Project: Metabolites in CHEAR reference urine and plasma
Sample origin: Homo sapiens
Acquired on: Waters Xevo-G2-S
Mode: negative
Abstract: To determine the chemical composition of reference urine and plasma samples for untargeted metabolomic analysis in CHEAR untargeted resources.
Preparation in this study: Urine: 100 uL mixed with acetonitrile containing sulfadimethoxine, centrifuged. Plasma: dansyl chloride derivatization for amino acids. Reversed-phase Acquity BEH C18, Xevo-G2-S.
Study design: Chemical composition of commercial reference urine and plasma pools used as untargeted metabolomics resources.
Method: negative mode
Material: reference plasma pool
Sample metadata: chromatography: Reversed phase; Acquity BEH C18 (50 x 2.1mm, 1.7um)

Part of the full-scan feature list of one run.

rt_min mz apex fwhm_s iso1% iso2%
3.78 683.018 2.6e3 8 - -
3.78 1191.953 2.6e3 8 - -
3.78 1036.984 2.5e3 12 - -
3.78 558.021 2.4e3 8 - -
3.78 1149.969 2.4e3 16 - -
3.78 342.964 2.4e3 16 - -
3.78 1176.968 2.4e3 6 - -
3.78 693.030 2.1e3 7 - -
3.78 1104.013 2.0e3 7 - -
3.80 809.973 8.7e3 10 - -
3.80 758.000 8.7e3 28 27 16
3.80 258.026 4.9e3 29 - -
3.80 688.827 4.4e3 7 - -
3.80 344.905 4.1e3 10 - -
3.80 1071.971 3.4e3 12 - -
3.80 1156.966 3.0e3 11 - -
3.80 681.045 2.9e3 9 - -
3.80 224.977 2.4e3 8 - -
3.80 688.742 2.1e3 10 - -
3.80 1123.020 2.0e3 7 - -
3.80 156.986 2.0e3 13 - -
3.80 1150.991 1.9e3 9 - -
3.82 1149.016 8.0e3 9 - -
3.82 1130.024 6.3e3 8 - -
3.82 981.100 5.1e3 7 - -
3.82 379.975 5.1e3 10 - -
3.82 1152.938 4.6e3 16 - -
3.82 271.980 4.0e3 18 - -
3.82 1070.002 3.1e3 8 - -
3.82 422.970 2.9e3 8 - -
3.82 212.975 2.6e3 18 - -
3.82 1070.971 2.2e3 8 - -
3.83 98.956 8.3e3 13 - -
3.83 288.987 4.5e3 9 - -
3.83 1037.025 4.0e3 18 - -
3.83 722.987 3.9e3 4 - -
3.83 782.997 3.2e3 13 - -
3.83 1125.039 2.4e3 14 - -
3.83 659.966 2.2e3 9 - -
3.83 381.969 2.1e3 10 - -
3.83 293.084 2.1e3 6 - -
3.83 143.974 2.0e3 16 - -
3.85 142.967 6.4e3 87 - -
3.85 1177.046 5.6e3 11 - -
3.85 536.021 5.5e3 27 - -
3.85 1079.076 5.4e3 17 - -
3.85 727.975 4.2e3 13 - -
3.85 1177.007 4.1e3 18 41 -
3.85 1102.990 3.6e3 7 - -
3.85 1057.981 3.4e3 8 - -
3.85 1106.029 3.2e3 5 - -
3.85 688.769 2.8e3 11 - -
3.85 756.060 2.4e3 10 - -
3.85 982.942 2.4e3 8 - -
3.85 213.981 2.3e3 14 - -
3.85 299.941 2.2e3 9 - -
3.87 758.035 1.4e4 13 - -
3.87 661.028 1.2e4 8 27 11
3.87 680.050 1.1e4 12 - -
3.87 695.013 1.1e4 6 - -
3.87 658.058 1.1e4 17 21 -
3.87 1133.948 8.3e3 5 - -
3.87 343.853 7.3e3 26 - -
3.87 271.052 7.2e3 39 - -
3.87 341.002 6.8e3 17 - -
3.87 662.051 6.4e3 11 - -
3.87 1005.027 5.9e3 14 46 -
3.87 790.004 4.9e3 6 - -
3.87 712.972 3.9e3 11 - -
3.87 1148.965 3.5e3 10 - -
3.87 558.001 3.3e3 7 - -
3.87 690.929 3.2e3 17 - -
3.87 786.829 2.9e3 17 - -
3.87 1071.950 2.8e3 10 - -
3.87 184.941 2.5e3 17 - -
3.87 183.997 2.3e3 6 - -
3.87 784.896 2.3e3 9 - -
3.87 79.957 2.3e3 60 - -
3.87 540.954 2.2e3 11 - -
3.88 701.009 1.4e4 28 - -
3.88 317.053 1.0e4 36 - -
3.88 379.970 6.0e3 10 - -
3.88 442.973 5.2e3 20 - -
3.88 759.018 4.1e3 20 - -
3.88 693.026 3.6e3 20 - -
3.88 697.023 2.8e3 11 - -
3.88 1080.051 2.7e3 29 - -
3.88 1131.030 2.3e3 17 - -
3.88 307.001 2.3e3 30 - -
3.88 1046.021 2.3e3 25 - -
3.88 214.985 2.2e3 14 - -
3.88 1105.998 2.1e3 7 - -
3.88 540.944 2.0e3 17 - -
3.88 1027.022 1.9e3 13 - -
3.90 721.956 3.9e3 9 - -
3.90 1155.015 3.9e3 9 - -
3.90 703.021 2.4e3 10 - -
3.90 683.008 2.1e3 7 - -
3.92 195.052 3.5e3 11 - -
3.92 373.018 3.2e3 7 - -
3.92 1181.019 3.0e3 13 - -
3.92 931.047 2.2e3 4 - -
3.92 132.868 2.1e3 29 - -
3.92 339.009 2.0e3 9 - -
3.94 85.029 1.1e4 5 - -
3.94 209.031 9.3e3 7 - -
3.94 147.030 8.5e3 5 - -
3.94 165.040 7.1e3 6 - -
3.94 1178.045 4.6e3 10 75 -
3.94 130.998 4.4e3 4 - -
3.94 207.015 3.6e3 9 - -
3.94 884.967 3.4e3 7 - -
3.94 681.045 3.1e3 7 - -
3.94 388.999 2.8e3 6 - -
3.94 559.012 2.8e3 11 - -
3.94 251.051 2.4e3 13 - -
3.94 304.987 2.4e3 8 - -
3.94 134.865 2.4e3 25 - -
3.94 1004.067 2.2e3 11 - -
3.95 637.098 8.9e3 7 - -
3.95 273.073 7.2e3 6 - -
3.95 1154.525 3.6e3 11 - -
3.95 1079.099 3.2e3 10 - -
3.95 390.045 2.7e3 6 - -
3.95 1030.985 2.6e3 8 - -
3.95 338.991 2.2e3 6 - -
3.97 637.072 4.4e3 5 - -
3.97 1105.521 2.1e3 11 - -
3.97 218.989 2.1e3 6 - -
3.97 634.089 2.0e3 12 - -
3.99 785.996 1.2e4 18 - -
3.99 808.932 8.8e3 20 - -
3.99 684.983 6.0e3 5 - -
3.99 982.103 2.7e3 29 - -
3.99 1003.110 2.5e3 17 - -
4.00 725.960 5.8e3 12 - -
4.00 1151.947 3.8e3 6 65 -
4.00 1006.049 3.7e3 7 - -
4.00 685.999 3.0e3 8 - -
4.00 240.992 3.0e3 26 - -
4.00 1178.025 2.7e3 7 - -
4.00 1005.099 2.7e3 8 - -
4.00 1033.873 2.6e3 7 - -
4.02 636.066 9.9e3 11 - -
4.02 1005.064 9.6e3 30 - -
4.02 981.085 6.1e3 27 - -
4.02 254.020 5.3e3 25 - -
4.02 708.992 5.1e3 10 - -
4.02 1003.060 4.9e3 7 - -
4.02 344.891 4.1e3 11 - -
4.02 1104.029 3.2e3 16 - -
4.02 1177.082 3.1e3 10 77 -
4.02 1034.902 2.4e3 7 - -
4.02 559.001 2.2e3 7 - -
4.02 682.042 2.2e3 6 - -
4.02 156.987 2.1e3 11 - -
4.02 702.029 2.0e3 11 - -
4.04 343.872 1.2e4 13 - -
4.04 230.000 8.0e3 38 - -
4.04 727.001 4.6e3 16 - -
4.04 357.016 4.5e3 12 - -
4.04 1103.011 4.4e3 13 - -
4.04 700.985 3.6e3 13 - -
4.04 156.983 3.0e3 52 - -
4.04 299.018 2.7e3 27 - -
4.04 824.937 2.4e3 31 - -
4.04 1025.039 2.2e3 12 - -
4.04 345.055 2.2e3 14 - -
4.04 806.965 2.2e3 16 - -
4.04 645.014 2.1e3 30 - -
4.06 1154.978 1.2e4 11 24 -
4.06 1035.976 1.1e4 53 - -
4.06 1056.995 9.8e3 29 - -
4.06 722.972 7.1e3 16 - -
4.06 1155.965 5.0e3 14 - -
4.06 680.029 4.8e3 17 - -
4.06 1127.992 2.4e3 9 - -
4.06 224.975 2.3e3 11 - -
4.06 1071.998 2.2e3 23 - -
4.08 1130.998 1.1e4 33 - -
4.08 726.980 9.3e3 7 21 -
4.08 1037.009 6.8e3 14 - -
4.08 231.954 5.0e3 16 - -
4.08 982.929 4.3e3 10 - -
4.08 186.957 4.2e3 72 - -
4.08 906.955 4.1e3 12 - -
4.08 1006.072 3.4e3 11 - -
4.08 759.003 3.3e3 17 - -
4.08 1169.925 3.2e3 11 - -
4.08 1069.951 3.1e3 11 - -
4.08 1105.544 2.6e3 19 - -
4.08 1071.933 2.5e3 17 - -
4.08 168.987 2.2e3 26 - -
4.08 186.012 2.0e3 12 - -
4.09 257.018 1.2e4 44 - -
4.09 701.018 1.1e4 13 - -
4.09 1151.977 5.9e3 24 35 -
4.09 725.995 4.6e3 12 - -
4.09 981.104 4.1e3 10 - -
4.09 783.006 3.2e3 19 - -
4.09 723.002 2.7e3 9 - -
4.09 782.966 2.4e3 26 - -
4.09 685.987 2.2e3 14 - -
4.09 335.011 2.1e3 7 - -
4.09 143.974 2.1e3 9 - -
4.09 786.779 2.0e3 10 - -
4.11 721.974 4.7e3 9 - -
4.11 713.004 3.2e3 11 - -
4.11 348.002 3.0e3 23 - -
4.11 1079.039 2.8e3 10 - -
4.11 692.988 2.8e3 7 - -
4.11 245.994 2.3e3 16 - -
4.11 702.001 2.3e3 13 67 -
4.11 786.804 2.2e3 11 - -
4.11 699.018 2.1e3 7 - -
4.13 344.917 5.4e3 9 - -
4.13 258.029 4.7e3 24 - -
4.13 343.826 4.4e3 22 - -
4.13 1131.870 3.5e3 6 - -
4.13 686.881 2.1e3 9 - -
4.13 687.934 2.1e3 10 - -
4.13 1072.973 2.0e3 11 - -
4.13 298.993 2.0e3 10 - -
4.13 339.004 2.0e3 7 - -
4.14 345.957 5.9e3 24 - -
4.14 726.941 5.3e3 9 - -
4.14 722.945 3.0e3 17 - -
4.14 723.990 2.2e3 4 - -
4.14 210.031 2.2e3 49 - -
4.16 711.999 8.5e3 9 - -
4.16 1055.950 7.1e3 12 - -
4.16 686.009 5.2e3 7 - -
4.16 658.053 4.6e3 19 - -
4.16 561.939 3.6e3 14 - -
4.16 213.026 3.3e3 31 - -
4.16 1147.007 3.0e3 12 - -
4.16 201.980 2.7e3 9 - -
4.16 244.964 2.5e3 5 - -
4.16 1042.014 2.1e3 8 - -
4.16 343.781 2.1e3 9 - -
4.18 255.007 7.3e3 41 - -
4.18 697.012 4.6e3 7 - -
4.18 183.994 3.4e3 26 - -
4.18 341.927 3.3e3 12 - -
4.18 536.013 3.1e3 8 - -
4.18 1053.971 1.9e3 9 - -
4.19 228.994 3.3e3 21 - -
4.19 424.969 2.6e3 9 - -
4.19 213.980 2.4e3 13 - -
4.19 683.019 2.3e3 35 - -
4.19 341.908 2.0e3 9 - -
4.19 272.990 2.0e3 5 - -
4.21 944.122 9.3e3 6 - -
4.21 1142.034 5.0e3 7 - -
4.21 274.992 4.2e3 20 - -
4.21 1042.104 4.2e3 5 - -
4.21 1142.080 3.4e3 6 - -
4.21 212.973 3.2e3 40 - -
4.21 271.965 2.3e3 7 - -
4.21 1141.997 2.2e3 7 - -
4.23 341.004 5.9e3 22 - -
4.23 357.005 3.9e3 8 - -
4.23 1042.064 3.6e3 7 - -
4.23 228.981 2.6e3 21 - -
4.23 810.965 2.3e3 7 - -
4.23 342.964 2.2e3 11 - -
4.24 187.965 1.0e4 70 - -
4.24 559.007 3.4e3 14 - -
4.24 184.941 3.3e3 21 - -
4.24 135.969 1.9e3 9 - -
4.26 344.229 1.1e4 33 - -
4.26 1135.006 5.2e3 23 - -
4.26 1057.012 4.1e3 5 - -
4.26 685.997 2.6e3 6 - -
4.26 686.024 2.5e3 6 - -
4.26 686.899 2.4e3 9 - -
4.26 1029.990 2.4e3 24 - -
4.26 186.009 2.1e3 10 - -
4.26 226.948 2.1e3 9 - -
4.28 343.872 1.3e4 10 19 -
4.28 789.982 1.1e4 12 - -
4.28 255.986 4.7e3 16 - -
4.28 689.879 3.9e3 29 - -
4.28 1102.998 3.8e3 33 - -
4.28 782.979 3.3e3 22 - -
4.28 1034.897 2.8e3 11 - -
4.28 1151.042 1.9e3 10 - -
4.30 787.895 5.6e3 50 - -
4.30 231.956 4.9e3 18 - -
4.30 693.019 4.3e3 9 - -
4.30 299.008 3.4e3 11 - -
4.30 759.035 3.2e3 34 - -
4.30 1180.958 3.2e3 12 53 -
4.30 1006.038 3.1e3 9 - -
4.30 688.733 2.9e3 14 - -
4.30 680.069 2.8e3 9 - -
4.30 143.974 2.3e3 28 - -
4.30 1170.950 2.1e3 26 - -
4.31 254.020 5.6e3 19 - -
4.31 442.976 5.5e3 14 - -
4.31 1130.954 5.5e3 25 - -
4.31 721.934 4.9e3 12 - -
4.31 271.969 4.2e3 8 - -
4.31 1147.003 3.2e3 6 - -
4.31 689.856 3.2e3 17 - -
4.31 213.028 3.0e3 25 - -
4.31 356.996 2.8e3 18 - -
4.31 1179.047 2.6e3 16 - -
4.31 168.984 2.3e3 20 - -
4.31 182.981 2.1e3 8 - -
4.31 232.003 2.0e3 4 - -
4.31 1177.092 1.9e3 9 - -
4.33 1149.988 8.3e3 11 - -
4.33 1180.980 3.7e3 9 87 -
4.33 422.949 3.1e3 8 - -
4.33 423.964 2.9e3 12 - -
4.33 982.932 2.8e3 18 - -
4.33 784.899 2.7e3 32 - -
4.33 1069.937 2.3e3 17 - -
4.33 1038.029 2.1e3 13 - -
4.33 439.976 2.1e3 6 - -
4.33 659.975 2.0e3 23 - -
4.35 1069.960 5.9e3 21 - -
4.35 1033.894 5.7e3 37 - -
4.35 906.918 5.2e3 10 - -
4.35 224.980 3.6e3 37 - -
4.35 1030.029 3.5e3 19 45 -
4.35 299.942 3.4e3 16 - -
4.35 423.955 2.5e3 16 - -
4.35 1191.960 2.3e3 7 - -
4.37 686.931 6.6e3 60 29 -
4.37 1151.959 4.7e3 5 - -
4.37 1155.951 4.0e3 12 - -
4.37 345.943 3.6e3 8 - -
4.37 701.024 2.9e3 9 - -
4.37 1071.004 2.5e3 22 - -
4.37 242.989 2.2e3 21 - -
4.37 715.959 2.2e3 16 - -
4.37 1169.984 2.0e3 6 - -
4.37 982.904 1.9e3 9 - -
4.38 1055.960 1.0e4 9 - -
4.38 422.968 8.4e3 11 - -
4.38 344.925 7.5e3 6 - -
4.38 693.006 5.3e3 19 - -
4.38 1155.977 4.4e3 17 64 -
4.38 680.051 3.7e3 12 - -
4.38 96.945 3.4e3 11 - -
4.38 689.819 2.7e3 11 - -
4.38 185.948 2.7e3 49 - -
4.38 254.981 2.3e3 18 - -
4.40 1069.986 6.8e3 12 - -
4.40 1103.032 4.8e3 13 43 -
4.40 786.849 4.7e3 7 - -
4.40 1071.952 3.8e3 10 50 -
4.40 686.902 3.7e3 7 - -
4.40 841.908 3.6e3 7 - -
4.40 697.014 3.3e3 10 - -
4.40 1132.870 3.2e3 42 - -
4.40 1006.062 2.9e3 7 - -
4.40 1183.915 2.7e3 15 - -
4.40 688.745 2.7e3 10 - -
4.40 275.003 2.6e3 4 - -
4.40 107.941 2.6e3 77 - -
4.40 373.000 2.2e3 10 - -
4.40 1128.004 2.2e3 19 - -
4.40 1030.008 2.1e3 18 - -
4.42 463.968 4.9e3 8 - -
4.42 690.928 4.4e3 44 - -
4.42 244.964 3.4e3 9 - -
4.42 341.915 3.1e3 20 - -
4.42 474.929 3.0e3 20 - -
4.42 1180.940 2.9e3 19 - -
4.42 288.993 2.8e3 6 - -
4.42 1066.981 2.8e3 21 - -
4.42 345.051 2.6e3 19 - -
4.42 1150.993 2.4e3 20 - -
4.42 1158.906 2.3e3 14 80 -
4.42 1103.058 2.3e3 18 - -
4.42 681.021 2.1e3 7 - -
4.44 299.971 9.7e3 60 - -
4.44 341.926 4.2e3 11 - -
4.44 906.948 3.7e3 12 - -
4.44 712.997 3.2e3 9 - -
4.44 495.879 3.1e3 7 - -
4.44 1036.973 2.5e3 34 - -
4.44 1180.999 2.2e3 16 - -
4.44 1164.951 2.1e3 17 - -
4.45 200.973 1.3e4 88 19 -
4.45 688.883 1.3e4 8 - -
4.45 1148.973 1.1e4 22 - -
4.45 230.000 8.8e3 29 - -
4.45 1087.938 5.7e3 32 - -
4.45 299.953 3.9e3 12 - -
4.45 1054.002 3.9e3 13 - -
4.45 182.987 3.3e3 38 - -
4.45 1071.947 3.2e3 18 - -
4.45 1147.028 3.2e3 32 - -
4.45 727.992 3.0e3 12 - -
4.45 824.944 2.6e3 9 - -
4.45 343.767 2.1e3 12 - -
